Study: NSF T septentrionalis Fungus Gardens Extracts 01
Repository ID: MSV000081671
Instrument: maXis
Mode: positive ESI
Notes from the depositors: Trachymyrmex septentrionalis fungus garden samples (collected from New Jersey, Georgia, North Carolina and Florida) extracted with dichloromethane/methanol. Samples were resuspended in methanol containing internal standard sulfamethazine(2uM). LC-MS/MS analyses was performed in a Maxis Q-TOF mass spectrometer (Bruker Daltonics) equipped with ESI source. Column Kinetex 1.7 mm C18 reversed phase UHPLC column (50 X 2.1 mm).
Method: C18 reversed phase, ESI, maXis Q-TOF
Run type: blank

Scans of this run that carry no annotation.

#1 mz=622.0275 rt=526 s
mz:622.026 ab:100 / mz:619.420 ab:12 / mz:619.070 ab:9 / mz:613.959 ab:10 / mz:601.461 ab:9 / mz:523.471 ab:12 / mz:490.970 ab:12 / mz:457.994 ab:10 / mz:455.987 ab:13 / mz:427.919 ab:10 / mz:405.194 ab:13 / mz:393.997 ab:13 / mz:369.789 ab:16 / mz:351.309 ab:17 / mz:289.963 ab:33 / mz:279.205 ab:14 / mz:247.015 ab:20 / mz:230.107 ab:15

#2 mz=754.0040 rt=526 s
mz:752.504 ab:7 / mz:751.668 ab:10 / mz:733.442 ab:7 / mz:717.254 ab:7 / mz:713.951 ab:26 / mz:712.958 ab:12 / mz:711.965 ab:100 / mz:629.304 ab:8 / mz:614.397 ab:9 / mz:589.775 ab:7 / mz:579.955 ab:7 / mz:550.495 ab:18 / mz:498.172 ab:9 / mz:496.075 ab:7 / mz:481.368 ab:7 / mz:432.680 ab:7 / mz:430.701 ab:8 / mz:299.268 ab:9

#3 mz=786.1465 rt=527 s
mz:786.147 ab:100 / mz:421.987 ab:3 / mz:420.985 ab:4 / mz:418.034 ab:4 / mz:417.029 ab:5 / mz:415.034 ab:7 / mz:373.096 ab:3 / mz:362.031 ab:3 / mz:361.030 ab:7 / mz:360.026 ab:5 / mz:359.034 ab:6 / mz:357.050 ab:6 / mz:346.971 ab:7 / mz:344.979 ab:4 / mz:343.014 ab:3 / mz:301.053 ab:5 / mz:287.009 ab:3 / mz:225.059 ab:3

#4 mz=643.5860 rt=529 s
mz:643.589 ab:23 / mz:641.401 ab:15 / mz:628.429 ab:9 / mz:467.210 ab:15 / mz:421.224 ab:8 / mz:407.299 ab:13 / mz:403.245 ab:12 / mz:400.275 ab:7 / mz:393.306 ab:20 / mz:392.307 ab:41 / mz:391.304 ab:100 / mz:385.223 ab:7 / mz:355.120 ab:8 / mz:325.275 ab:7 / mz:304.217 ab:10 / mz:285.006 ab:13 / mz:283.265 ab:8 / mz:223.071 ab:8

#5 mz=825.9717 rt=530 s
mz:825.961 ab:100 / mz:822.532 ab:5 / mz:822.005 ab:11 / mz:809.050 ab:5 / mz:647.484 ab:6 / mz:601.536 ab:6 / mz:594.558 ab:5 / mz:581.938 ab:6 / mz:580.681 ab:5 / mz:551.520 ab:4 / mz:503.042 ab:6 / mz:451.699 ab:7 / mz:415.040 ab:5 / mz:296.951 ab:5 / mz:293.928 ab:6 / mz:274.145 ab:8 / mz:224.062 ab:5 / mz:216.144 ab:7

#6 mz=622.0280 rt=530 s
mz:622.032 ab:100 / mz:619.357 ab:6 / mz:619.086 ab:6 / mz:569.215 ab:8 / mz:540.012 ab:8 / mz:523.468 ab:7 / mz:474.000 ab:6 / mz:443.358 ab:7 / mz:437.938 ab:5 / mz:415.963 ab:8 / mz:357.933 ab:8 / mz:353.299 ab:7 / mz:307.018 ab:12 / mz:296.969 ab:8 / mz:266.934 ab:13 / mz:263.165 ab:13 / mz:211.187 ab:6 / mz:210.208 ab:6

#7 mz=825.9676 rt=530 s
mz:825.966 ab:100 / mz:823.506 ab:7 / mz:822.040 ab:9 / mz:786.015 ab:7 / mz:730.402 ab:8 / mz:707.368 ab:8 / mz:696.014 ab:10 / mz:693.938 ab:10 / mz:658.981 ab:7 / mz:603.529 ab:10 / mz:603.037 ab:9 / mz:581.923 ab:9 / mz:506.163 ab:7 / mz:472.967 ab:7 / mz:381.148 ab:7 / mz:357.226 ab:7 / mz:327.840 ab:7 / mz:225.976 ab:8

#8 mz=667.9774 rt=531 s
mz:666.341 ab:51 / mz:594.572 ab:60 / mz:586.014 ab:55 / mz:551.498 ab:49 / mz:505.338 ab:58 / mz:489.489 ab:45 / mz:474.154 ab:63 / mz:447.240 ab:78 / mz:389.268 ab:61 / mz:373.084 ab:43 / mz:371.230 ab:79 / mz:370.317 ab:47 / mz:355.071 ab:100 / mz:337.182 ab:47 / mz:333.278 ab:64 / mz:291.216 ab:49 / mz:283.125 ab:57 / mz:281.051 ab:67

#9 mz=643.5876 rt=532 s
mz:643.585 ab:13 / mz:641.351 ab:8 / mz:608.967 ab:6 / mz:577.383 ab:5 / mz:525.342 ab:5 / mz:431.358 ab:5 / mz:407.298 ab:8 / mz:393.300 ab:12 / mz:392.318 ab:12 / mz:391.307 ab:100 / mz:356.110 ab:5 / mz:337.200 ab:5 / mz:231.006 ab:4

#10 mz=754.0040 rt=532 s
mz:739.354 ab:8 / mz:714.949 ab:18 / mz:713.958 ab:43 / mz:712.959 ab:24 / mz:712.116 ab:9 / mz:711.955 ab:100 / mz:711.892 ab:8 / mz:615.517 ab:9 / mz:609.022 ab:7 / mz:590.504 ab:9 / mz:575.492 ab:16 / mz:562.645 ab:12 / mz:551.507 ab:10 / mz:549.043 ab:8 / mz:519.267 ab:10 / mz:450.015 ab:8 / mz:397.106 ab:10 / mz:237.121 ab:14

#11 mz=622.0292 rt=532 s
mz:622.030 ab:100 / mz:620.375 ab:11 / mz:619.413 ab:7 / mz:605.135 ab:15 / mz:601.492 ab:5 / mz:599.125 ab:7 / mz:573.348 ab:12 / mz:541.033 ab:7 / mz:505.284 ab:6 / mz:496.005 ab:5 / mz:476.028 ab:6 / mz:475.989 ab:7 / mz:443.350 ab:5 / mz:352.952 ab:10 / mz:331.943 ab:12 / mz:324.283 ab:6 / mz:245.111 ab:6 / mz:228.934 ab:10

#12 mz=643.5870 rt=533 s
mz:555.499 ab:5 / mz:545.440 ab:5 / mz:538.288 ab:5 / mz:524.504 ab:5 / mz:447.324 ab:5 / mz:408.298 ab:9 / mz:407.299 ab:20 / mz:405.287 ab:5 / mz:393.308 ab:36 / mz:392.306 ab:36 / mz:391.307 ab:100 / mz:389.288 ab:12 / mz:355.870 ab:5 / mz:322.227 ab:5 / mz:284.328 ab:5 / mz:264.272 ab:11 / mz:222.078 ab:7 / mz:189.075 ab:6

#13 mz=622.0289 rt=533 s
mz:622.031 ab:100 / mz:619.522 ab:4 / mz:619.367 ab:3 / mz:558.022 ab:6 / mz:540.000 ab:8 / mz:523.454 ab:7 / mz:495.858 ab:7 / mz:477.998 ab:6 / mz:475.392 ab:11 / mz:463.318 ab:7 / mz:449.305 ab:5 / mz:421.361 ab:6 / mz:391.970 ab:10 / mz:388.210 ab:5 / mz:341.184 ab:10 / mz:337.102 ab:9 / mz:331.945 ab:9 / mz:239.163 ab:9

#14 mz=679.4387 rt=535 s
mz:679.443 ab:100 / mz:677.447 ab:18 / mz:631.188 ab:7 / mz:597.951 ab:9 / mz:563.512 ab:14 / mz:505.354 ab:44 / mz:491.329 ab:25 / mz:467.346 ab:8 / mz:449.297 ab:7 / mz:423.192 ab:7 / mz:369.785 ab:7 / mz:351.280 ab:7 / mz:349.762 ab:8 / mz:319.026 ab:7 / mz:279.236 ab:9 / mz:274.945 ab:9 / mz:227.132 ab:7 / mz:212.093 ab:9

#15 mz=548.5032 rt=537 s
mz:546.499 ab:46 / mz:545.981 ab:46 / mz:545.364 ab:54 / mz:505.350 ab:77 / mz:503.406 ab:48 / mz:474.938 ab:47 / mz:453.951 ab:100 / mz:450.981 ab:58 / mz:389.245 ab:44 / mz:341.073 ab:73 / mz:275.160 ab:54 / mz:270.966 ab:57 / mz:269.010 ab:60 / mz:266.998 ab:69 / mz:252.044 ab:65 / mz:224.146 ab:46 / mz:223.955 ab:50 / mz:221.010 ab:54

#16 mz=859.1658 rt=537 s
mz:859.162 ab:100 / mz:664.761 ab:5 / mz:656.442 ab:5 / mz:597.078 ab:4 / mz:490.058 ab:4 / mz:476.999 ab:5 / mz:475.007 ab:6 / mz:435.039 ab:5 / mz:420.998 ab:7 / mz:419.076 ab:4 / mz:405.979 ab:5 / mz:403.970 ab:5 / mz:356.066 ab:6 / mz:355.069 ab:10 / mz:345.969 ab:5 / mz:305.984 ab:6 / mz:225.046 ab:10 / mz:223.064 ab:11

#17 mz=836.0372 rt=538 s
mz:836.029 ab:96 / mz:834.478 ab:17 / mz:833.345 ab:11 / mz:808.999 ab:22 / mz:807.998 ab:100 / mz:744.447 ab:12 / mz:675.964 ab:16 / mz:635.151 ab:12 / mz:615.027 ab:11 / mz:580.199 ab:18 / mz:563.085 ab:21 / mz:548.232 ab:14 / mz:489.052 ab:16 / mz:455.350 ab:10 / mz:382.252 ab:15 / mz:379.378 ab:14 / mz:357.084 ab:16 / mz:229.137 ab:17

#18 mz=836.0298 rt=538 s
mz:836.035 ab:90 / mz:833.064 ab:16 / mz:832.650 ab:15 / mz:810.014 ab:19 / mz:808.987 ab:17 / mz:807.999 ab:100 / mz:798.787 ab:15 / mz:537.473 ab:18 / mz:475.180 ab:16 / mz:455.925 ab:15 / mz:445.207 ab:21 / mz:414.331 ab:16 / mz:357.887 ab:20 / mz:330.871 ab:16 / mz:288.094 ab:14 / mz:200.003 ab:13 / mz:171.098 ab:14 / mz:128.093 ab:14

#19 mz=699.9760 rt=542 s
mz:699.979 ab:100 / mz:683.003 ab:23 / mz:600.494 ab:25 / mz:577.503 ab:23 / mz:515.431 ab:26 / mz:512.399 ab:24 / mz:484.326 ab:36 / mz:483.355 ab:23 / mz:473.288 ab:25 / mz:436.291 ab:28 / mz:428.306 ab:35 / mz:402.022 ab:23 / mz:363.169 ab:23 / mz:359.922 ab:24 / mz:343.005 ab:49 / mz:328.287 ab:22 / mz:315.152 ab:24 / mz:313.204 ab:35

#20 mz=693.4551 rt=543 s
mz:693.451 ab:100 / mz:691.450 ab:8 / mz:578.079 ab:5 / mz:577.478 ab:9 / mz:549.474 ab:5 / mz:535.007 ab:6 / mz:505.353 ab:22 / mz:483.365 ab:5 / mz:478.173 ab:5 / mz:478.018 ab:6 / mz:439.355 ab:5 / mz:437.209 ab:5 / mz:391.218 ab:5 / mz:355.785 ab:5 / mz:337.047 ab:5 / mz:299.071 ab:5 / mz:253.015 ab:5 / mz:211.095 ab:7

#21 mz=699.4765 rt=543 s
mz:699.472 ab:100 / mz:603.544 ab:22 / mz:598.492 ab:15 / mz:497.119 ab:12 / mz:474.332 ab:11 / mz:469.319 ab:11 / mz:433.443 ab:12 / mz:429.286 ab:10 / mz:415.033 ab:11 / mz:399.308 ab:12 / mz:355.072 ab:18 / mz:311.298 ab:11 / mz:284.812 ab:11 / mz:255.128 ab:13 / mz:211.194 ab:15 / mz:210.034 ab:14 / mz:184.893 ab:18 / mz:176.970 ab:11

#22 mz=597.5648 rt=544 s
mz:597.563 ab:100 / mz:595.503 ab:11 / mz:595.448 ab:15 / mz:562.104 ab:6 / mz:556.243 ab:8 / mz:435.983 ab:6 / mz:420.148 ab:8 / mz:415.040 ab:7 / mz:407.228 ab:7 / mz:345.277 ab:21 / mz:341.008 ab:10 / mz:339.253 ab:7 / mz:327.180 ab:12 / mz:314.294 ab:10 / mz:311.333 ab:10 / mz:285.003 ab:9 / mz:225.013 ab:9 / mz:224.985 ab:6

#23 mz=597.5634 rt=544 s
mz:597.562 ab:100 / mz:595.599 ab:8 / mz:579.545 ab:6 / mz:437.256 ab:6 / mz:359.027 ab:8 / mz:332.299 ab:6 / mz:329.283 ab:9 / mz:305.015 ab:6 / mz:300.056 ab:8 / mz:299.061 ab:12 / mz:288.004 ab:6 / mz:287.010 ab:6 / mz:286.018 ab:15 / mz:281.043 ab:7 / mz:268.218 ab:9 / mz:264.177 ab:6 / mz:240.099 ab:7 / mz:196.193 ab:8

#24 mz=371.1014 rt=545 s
mz:368.422 ab:6 / mz:304.019 ab:7 / mz:303.018 ab:28 / mz:301.057 ab:6 / mz:300.065 ab:10 / mz:299.063 ab:44 / mz:287.008 ab:7 / mz:286.008 ab:31 / mz:285.010 ab:100 / mz:283.033 ab:13 / mz:281.049 ab:11 / mz:269.991 ab:8 / mz:268.978 ab:41 / mz:267.995 ab:11 / mz:266.997 ab:34 / mz:265.022 ab:8 / mz:250.969 ab:5 / mz:225.041 ab:6

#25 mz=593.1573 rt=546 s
mz:418.998 ab:24 / mz:400.988 ab:16 / mz:357.068 ab:15 / mz:356.068 ab:23 / mz:355.070 ab:80 / mz:326.964 ab:12 / mz:303.020 ab:11 / mz:300.059 ab:18 / mz:299.060 ab:61 / mz:286.012 ab:14 / mz:285.009 ab:100 / mz:282.051 ab:12 / mz:281.052 ab:19 / mz:268.977 ab:14 / mz:267.002 ab:24 / mz:240.099 ab:17 / mz:239.094 ab:46 / mz:221.084 ab:22

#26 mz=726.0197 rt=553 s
mz:691.299 ab:84 / mz:688.684 ab:100 / mz:664.051 ab:72 / mz:625.524 ab:68 / mz:622.213 ab:68 / mz:608.997 ab:70 / mz:608.919 ab:90 / mz:603.522 ab:94 / mz:563.379 ab:82 / mz:413.260 ab:68 / mz:392.857 ab:66 / mz:389.250 ab:65 / mz:389.178 ab:78 / mz:349.784 ab:86 / mz:349.254 ab:80 / mz:314.008 ab:71 / mz:234.144 ab:81 / mz:207.061 ab:68

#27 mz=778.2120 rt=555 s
mz:693.990 ab:25 / mz:431.084 ab:15 / mz:430.089 ab:18 / mz:429.087 ab:38 / mz:373.080 ab:11 / mz:359.028 ab:38 / mz:357.064 ab:15 / mz:356.069 ab:24 / mz:355.072 ab:100 / mz:341.015 ab:11 / mz:300.065 ab:14 / mz:299.062 ab:62 / mz:285.007 ab:11 / mz:281.051 ab:19 / mz:227.026 ab:11 / mz:225.042 ab:21 / mz:224.065 ab:17 / mz:223.064 ab:42

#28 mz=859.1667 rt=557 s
mz:859.164 ab:100 / mz:433.088 ab:3 / mz:431.086 ab:3 / mz:429.088 ab:3 / mz:418.035 ab:3 / mz:417.040 ab:4 / mz:416.039 ab:6 / mz:415.035 ab:3 / mz:361.025 ab:6 / mz:360.029 ab:6 / mz:359.028 ab:13 / mz:357.051 ab:6 / mz:356.077 ab:4 / mz:355.072 ab:7 / mz:344.975 ab:2 / mz:299.063 ab:6 / mz:268.978 ab:3 / mz:223.064 ab:5

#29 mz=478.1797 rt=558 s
mz:356.077 ab:23 / mz:355.075 ab:40 / mz:300.062 ab:23 / mz:299.063 ab:79 / mz:286.010 ab:25 / mz:285.009 ab:58 / mz:282.052 ab:16 / mz:281.049 ab:34 / mz:241.097 ab:15 / mz:239.201 ab:15 / mz:239.090 ab:35 / mz:228.022 ab:16 / mz:227.026 ab:28 / mz:225.070 ab:14 / mz:225.042 ab:100 / mz:224.066 ab:14 / mz:223.061 ab:50 / mz:211.023 ab:17

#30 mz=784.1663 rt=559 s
mz:784.171 ab:100 / mz:431.078 ab:3 / mz:430.091 ab:3 / mz:429.094 ab:3 / mz:413.267 ab:4 / mz:393.299 ab:4 / mz:361.024 ab:11 / mz:359.026 ab:4 / mz:358.070 ab:3 / mz:357.069 ab:9 / mz:356.072 ab:13 / mz:355.064 ab:10 / mz:341.031 ab:3 / mz:301.066 ab:7 / mz:300.068 ab:3 / mz:281.052 ab:3 / mz:225.059 ab:3 / mz:223.063 ab:5

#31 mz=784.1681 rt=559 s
mz:784.169 ab:100 / mz:431.086 ab:7 / mz:422.001 ab:4 / mz:413.264 ab:6 / mz:361.031 ab:4 / mz:359.065 ab:4 / mz:358.071 ab:3 / mz:357.065 ab:16 / mz:356.070 ab:8 / mz:355.070 ab:8 / mz:341.014 ab:3 / mz:299.066 ab:5 / mz:285.013 ab:5 / mz:268.891 ab:3 / mz:265.026 ab:3 / mz:226.043 ab:6 / mz:225.059 ab:5 / mz:224.066 ab:3

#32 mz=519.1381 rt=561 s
mz:516.402 ab:14 / mz:500.407 ab:15 / mz:431.278 ab:13 / mz:399.009 ab:14 / mz:344.980 ab:46 / mz:338.976 ab:22 / mz:301.066 ab:48 / mz:299.269 ab:12 / mz:299.064 ab:100 / mz:283.053 ab:12 / mz:283.026 ab:18 / mz:282.060 ab:18 / mz:281.055 ab:24 / mz:268.991 ab:15 / mz:252.945 ab:12 / mz:225.044 ab:20 / mz:211.149 ab:17 / mz:175.153 ab:19

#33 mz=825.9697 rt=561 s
mz:825.964 ab:100 / mz:823.026 ab:6 / mz:791.709 ab:5 / mz:706.956 ab:5 / mz:693.965 ab:5 / mz:669.945 ab:5 / mz:655.372 ab:5 / mz:639.281 ab:5 / mz:581.941 ab:8 / mz:575.496 ab:6 / mz:575.051 ab:5 / mz:545.769 ab:5 / mz:508.219 ab:5 / mz:436.849 ab:5 / mz:365.134 ab:5 / mz:318.009 ab:4 / mz:227.025 ab:9 / mz:184.890 ab:5

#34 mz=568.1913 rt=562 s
mz:415.033 ab:8 / mz:359.028 ab:14 / mz:357.070 ab:15 / mz:356.069 ab:17 / mz:355.070 ab:35 / mz:344.977 ab:9 / mz:303.024 ab:7 / mz:301.061 ab:14 / mz:300.062 ab:23 / mz:299.061 ab:100 / mz:286.012 ab:8 / mz:285.010 ab:25 / mz:281.051 ab:18 / mz:267.000 ab:10 / mz:238.081 ab:15 / mz:237.080 ab:85 / mz:225.044 ab:30 / mz:223.065 ab:19

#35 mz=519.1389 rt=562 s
mz:500.440 ab:15 / mz:487.213 ab:14 / mz:446.757 ab:19 / mz:362.309 ab:12 / mz:344.977 ab:33 / mz:326.980 ab:24 / mz:300.064 ab:59 / mz:299.063 ab:100 / mz:282.052 ab:16 / mz:281.048 ab:41 / mz:266.056 ab:12 / mz:241.113 ab:14 / mz:227.018 ab:12 / mz:226.049 ab:16 / mz:225.043 ab:28 / mz:221.084 ab:17 / mz:212.007 ab:13 / mz:177.044 ab:13

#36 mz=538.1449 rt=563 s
mz:535.351 ab:9 / mz:535.098 ab:9 / mz:416.032 ab:10 / mz:364.159 ab:11 / mz:344.971 ab:10 / mz:301.074 ab:13 / mz:299.060 ab:100 / mz:281.047 ab:19 / mz:279.263 ab:14 / mz:269.921 ab:9 / mz:268.826 ab:10 / mz:264.274 ab:11 / mz:226.044 ab:12 / mz:225.074 ab:11 / mz:225.044 ab:33 / mz:223.063 ab:43 / mz:220.063 ab:12 / mz:212.096 ab:9

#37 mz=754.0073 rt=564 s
mz:737.500 ab:12 / mz:714.992 ab:18 / mz:713.949 ab:22 / mz:712.957 ab:9 / mz:711.966 ab:100 / mz:707.996 ab:8 / mz:579.971 ab:11 / mz:563.369 ab:8 / mz:552.446 ab:8 / mz:457.877 ab:8 / mz:447.297 ab:12 / mz:429.274 ab:8 / mz:396.042 ab:8 / mz:389.241 ab:8 / mz:366.064 ab:8 / mz:313.067 ab:9 / mz:233.176 ab:10 / mz:209.119 ab:10

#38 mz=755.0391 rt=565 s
mz:752.523 ab:10 / mz:727.934 ab:10 / mz:714.969 ab:14 / mz:713.963 ab:48 / mz:711.960 ab:100 / mz:618.529 ab:10 / mz:587.003 ab:10 / mz:577.214 ab:10 / mz:563.491 ab:11 / mz:551.512 ab:16 / mz:501.161 ab:13 / mz:432.821 ab:12 / mz:407.300 ab:10 / mz:349.258 ab:15 / mz:287.046 ab:11 / mz:255.150 ab:11 / mz:233.174 ab:19 / mz:186.124 ab:10

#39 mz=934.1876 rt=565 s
mz:934.181 ab:100 / mz:885.357 ab:17 / mz:885.272 ab:18 / mz:763.434 ab:16 / mz:744.957 ab:17 / mz:741.541 ab:16 / mz:551.035 ab:16 / mz:477.001 ab:22 / mz:475.004 ab:37 / mz:469.019 ab:19 / mz:429.080 ab:17 / mz:416.033 ab:27 / mz:371.101 ab:22 / mz:355.063 ab:19 / mz:297.094 ab:26 / mz:287.088 ab:16 / mz:225.036 ab:17 / mz:210.222 ab:20

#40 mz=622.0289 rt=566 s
mz:622.029 ab:100 / mz:619.521 ab:9 / mz:563.376 ab:10 / mz:545.942 ab:17 / mz:540.001 ab:12 / mz:475.997 ab:10 / mz:471.293 ab:12 / mz:455.986 ab:15 / mz:455.347 ab:12 / mz:452.179 ab:10 / mz:445.989 ab:10 / mz:385.950 ab:13 / mz:365.115 ab:10 / mz:352.914 ab:8 / mz:321.259 ab:8 / mz:247.926 ab:9 / mz:229.009 ab:11 / mz:166.109 ab:11

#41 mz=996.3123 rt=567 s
mz:681.255 ab:14 / mz:678.978 ab:16 / mz:508.179 ab:16 / mz:445.825 ab:16 / mz:445.120 ab:26 / mz:434.240 ab:16 / mz:430.086 ab:16 / mz:429.091 ab:22 / mz:373.093 ab:14 / mz:372.112 ab:17 / mz:371.093 ab:32 / mz:359.025 ab:22 / mz:356.077 ab:16 / mz:355.070 ab:100 / mz:341.027 ab:16 / mz:298.077 ab:15 / mz:285.011 ab:15 / mz:223.069 ab:18

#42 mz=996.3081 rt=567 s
mz:769.146 ab:13 / mz:429.082 ab:46 / mz:426.760 ab:12 / mz:402.251 ab:12 / mz:379.064 ab:13 / mz:375.098 ab:19 / mz:371.101 ab:37 / mz:359.031 ab:34 / mz:356.073 ab:14 / mz:355.067 ab:100 / mz:344.980 ab:15 / mz:335.108 ab:15 / mz:303.014 ab:17 / mz:299.057 ab:27 / mz:297.080 ab:16 / mz:285.007 ab:15 / mz:281.052 ab:16 / mz:231.038 ab:15

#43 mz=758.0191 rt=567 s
mz:758.020 ab:100 / mz:737.083 ab:18 / mz:713.955 ab:52 / mz:712.963 ab:19 / mz:711.953 ab:27 / mz:563.373 ab:14 / mz:551.575 ab:16 / mz:533.054 ab:13 / mz:503.419 ab:12 / mz:487.314 ab:12 / mz:377.027 ab:12 / mz:376.319 ab:12 / mz:374.848 ab:14 / mz:371.246 ab:16 / mz:362.791 ab:15 / mz:338.112 ab:13 / mz:299.073 ab:13 / mz:223.062 ab:12

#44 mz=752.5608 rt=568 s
mz:737.533 ab:7 / mz:737.494 ab:11 / mz:713.951 ab:14 / mz:712.954 ab:9 / mz:711.952 ab:100 / mz:706.562 ab:8 / mz:605.506 ab:6 / mz:586.439 ab:6 / mz:550.508 ab:7 / mz:545.379 ab:7 / mz:538.481 ab:7 / mz:501.373 ab:10 / mz:483.377 ab:8 / mz:389.259 ab:8 / mz:353.150 ab:7 / mz:287.210 ab:8 / mz:285.814 ab:8 / mz:215.145 ab:7

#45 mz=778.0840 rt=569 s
mz:698.457 ab:7 / mz:694.991 ab:21 / mz:693.996 ab:100 / mz:585.123 ab:4 / mz:575.499 ab:5 / mz:525.476 ab:6 / mz:466.288 ab:5 / mz:429.103 ab:6 / mz:402.978 ab:5 / mz:382.368 ab:5 / mz:373.081 ab:5 / mz:355.069 ab:4 / mz:303.021 ab:6 / mz:299.061 ab:11 / mz:271.043 ab:5 / mz:225.040 ab:4 / mz:224.063 ab:4 / mz:184.074 ab:4

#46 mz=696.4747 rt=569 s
mz:694.482 ab:23 / mz:694.156 ab:100 / mz:693.449 ab:52 / mz:693.153 ab:36 / mz:647.413 ab:21 / mz:599.499 ab:23 / mz:598.491 ab:53 / mz:597.491 ab:27 / mz:577.545 ab:29 / mz:575.504 ab:36 / mz:475.278 ab:21 / mz:439.220 ab:22 / mz:413.230 ab:21 / mz:355.294 ab:28 / mz:286.008 ab:32 / mz:243.887 ab:21 / mz:202.916 ab:22 / mz:190.967 ab:21

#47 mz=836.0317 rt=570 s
mz:836.037 ab:93 / mz:809.001 ab:26 / mz:807.998 ab:100 / mz:758.013 ab:17 / mz:757.535 ab:21 / mz:661.899 ab:17 / mz:577.507 ab:24 / mz:497.383 ab:16 / mz:489.063 ab:14 / mz:487.383 ab:14 / mz:485.222 ab:15 / mz:474.995 ab:15 / mz:422.212 ab:14 / mz:418.999 ab:19 / mz:355.089 ab:24 / mz:297.082 ab:14 / mz:273.179 ab:15 / mz:226.057 ab:15

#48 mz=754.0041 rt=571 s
mz:751.447 ab:7 / mz:719.497 ab:7 / mz:715.424 ab:7 / mz:713.950 ab:14 / mz:712.974 ab:8 / mz:711.962 ab:100 / mz:644.546 ab:6 / mz:636.417 ab:7 / mz:600.439 ab:7 / mz:566.495 ab:6 / mz:563.500 ab:15 / mz:563.380 ab:6 / mz:474.789 ab:6 / mz:467.373 ab:7 / mz:413.256 ab:8 / mz:395.309 ab:7 / mz:344.315 ab:8 / mz:200.856 ab:7

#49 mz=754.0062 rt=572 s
mz:713.962 ab:45 / mz:712.969 ab:21 / mz:711.960 ab:100 / mz:624.781 ab:12 / mz:579.937 ab:12 / mz:562.363 ab:9 / mz:551.488 ab:12 / mz:523.477 ab:9 / mz:477.436 ab:10 / mz:471.205 ab:11 / mz:447.287 ab:11 / mz:427.165 ab:12 / mz:391.061 ab:11 / mz:385.218 ab:10 / mz:379.784 ab:10 / mz:363.800 ab:14 / mz:272.188 ab:11 / mz:261.936 ab:12

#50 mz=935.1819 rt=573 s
mz:935.180 ab:100 / mz:933.190 ab:64 / mz:795.616 ab:8 / mz:792.569 ab:7 / mz:711.179 ab:6 / mz:707.157 ab:8 / mz:706.999 ab:7 / mz:679.463 ab:6 / mz:588.537 ab:7 / mz:495.223 ab:6 / mz:491.191 ab:9 / mz:480.005 ab:6 / mz:478.353 ab:8 / mz:451.104 ab:8 / mz:417.063 ab:10 / mz:394.757 ab:7 / mz:387.266 ab:7 / mz:224.065 ab:10

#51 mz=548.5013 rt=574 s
mz:546.698 ab:40 / mz:546.487 ab:100 / mz:541.980 ab:65 / mz:530.449 ab:40 / mz:511.306 ab:39 / mz:462.990 ab:41 / mz:427.091 ab:35 / mz:381.207 ab:32 / mz:373.002 ab:43 / mz:367.448 ab:45 / mz:341.938 ab:36 / mz:341.718 ab:41 / mz:305.125 ab:33 / mz:291.029 ab:39 / mz:283.287 ab:40 / mz:215.177 ab:38 / mz:209.092 ab:43 / mz:183.062 ab:52

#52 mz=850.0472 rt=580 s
mz:809.002 ab:22 / mz:808.002 ab:100 / mz:429.088 ab:13 / mz:373.085 ab:4 / mz:359.029 ab:7 / mz:356.069 ab:6 / mz:355.070 ab:24 / mz:341.019 ab:5 / mz:299.062 ab:14 / mz:285.010 ab:5 / mz:281.049 ab:5 / mz:223.064 ab:12

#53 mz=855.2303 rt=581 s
mz:431.089 ab:18 / mz:430.091 ab:24 / mz:429.090 ab:38 / mz:373.080 ab:8 / mz:371.100 ab:13 / mz:361.023 ab:8 / mz:360.030 ab:21 / mz:359.027 ab:26 / mz:357.068 ab:27 / mz:356.070 ab:40 / mz:355.071 ab:100 / mz:341.018 ab:9 / mz:301.059 ab:16 / mz:300.064 ab:19 / mz:299.061 ab:56 / mz:281.050 ab:14 / mz:225.047 ab:23 / mz:223.065 ab:35

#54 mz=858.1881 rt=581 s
mz:858.184 ab:100 / mz:429.083 ab:6 / mz:361.026 ab:12 / mz:359.035 ab:7 / mz:358.072 ab:9 / mz:357.071 ab:22 / mz:356.071 ab:17 / mz:355.069 ab:26 / mz:342.017 ab:5 / mz:302.057 ab:8 / mz:301.061 ab:16 / mz:300.068 ab:10 / mz:299.061 ab:14 / mz:285.008 ab:6 / mz:225.064 ab:7 / mz:225.038 ab:9 / mz:224.061 ab:6 / mz:223.062 ab:12

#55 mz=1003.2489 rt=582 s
mz:563.079 ab:29 / mz:549.022 ab:27 / mz:489.059 ab:38 / mz:477.002 ab:19 / mz:474.997 ab:55 / mz:429.088 ab:43 / mz:416.037 ab:21 / mz:415.036 ab:54 / mz:400.985 ab:31 / mz:372.106 ab:26 / mz:371.101 ab:27 / mz:361.026 ab:36 / mz:359.027 ab:29 / mz:356.067 ab:51 / mz:355.070 ab:100 / mz:341.013 ab:21 / mz:299.065 ab:20 / mz:281.050 ab:21

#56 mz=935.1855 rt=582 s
mz:935.180 ab:100 / mz:933.183 ab:98 / mz:420.998 ab:4 / mz:417.044 ab:6 / mz:416.034 ab:4 / mz:415.038 ab:4 / mz:373.098 ab:6 / mz:361.031 ab:6 / mz:358.070 ab:4 / mz:357.067 ab:4 / mz:356.077 ab:6 / mz:355.068 ab:5

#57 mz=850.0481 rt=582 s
mz:809.002 ab:26 / mz:808.001 ab:100 / mz:430.094 ab:5 / mz:429.091 ab:17 / mz:371.097 ab:5 / mz:359.026 ab:10 / mz:356.072 ab:7 / mz:355.072 ab:27 / mz:299.062 ab:22 / mz:297.083 ab:5 / mz:285.007 ab:5 / mz:225.042 ab:6 / mz:223.063 ab:13

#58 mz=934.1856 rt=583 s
mz:934.182 ab:100 / mz:608.992 ab:4 / mz:489.055 ab:5 / mz:476.993 ab:6 / mz:431.089 ab:5 / mz:421.996 ab:4 / mz:417.032 ab:8 / mz:416.039 ab:7 / mz:415.037 ab:11 / mz:373.106 ab:6 / mz:361.023 ab:6 / mz:360.028 ab:9 / mz:359.037 ab:10 / mz:358.072 ab:6 / mz:357.059 ab:13 / mz:343.023 ab:4 / mz:342.990 ab:5 / mz:301.052 ab:7

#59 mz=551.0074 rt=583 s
mz:549.416 ab:48 / mz:536.994 ab:39 / mz:528.501 ab:60 / mz:487.923 ab:47 / mz:434.324 ab:39 / mz:431.496 ab:100 / mz:386.458 ab:58 / mz:383.943 ab:44 / mz:374.168 ab:37 / mz:357.135 ab:38 / mz:355.068 ab:80 / mz:300.262 ab:34 / mz:299.059 ab:34 / mz:285.182 ab:35 / mz:282.280 ab:35 / mz:267.011 ab:44 / mz:247.007 ab:35 / mz:225.042 ab:34

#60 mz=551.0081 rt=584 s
mz:548.890 ab:51 / mz:453.344 ab:64 / mz:450.471 ab:82 / mz:397.967 ab:97 / mz:368.448 ab:64 / mz:367.453 ab:78 / mz:367.011 ab:51 / mz:355.067 ab:66 / mz:342.197 ab:54 / mz:341.015 ab:57 / mz:315.764 ab:59 / mz:300.310 ab:68 / mz:299.307 ab:55 / mz:297.271 ab:72 / mz:295.271 ab:100 / mz:260.245 ab:55 / mz:244.017 ab:69 / mz:193.191 ab:81
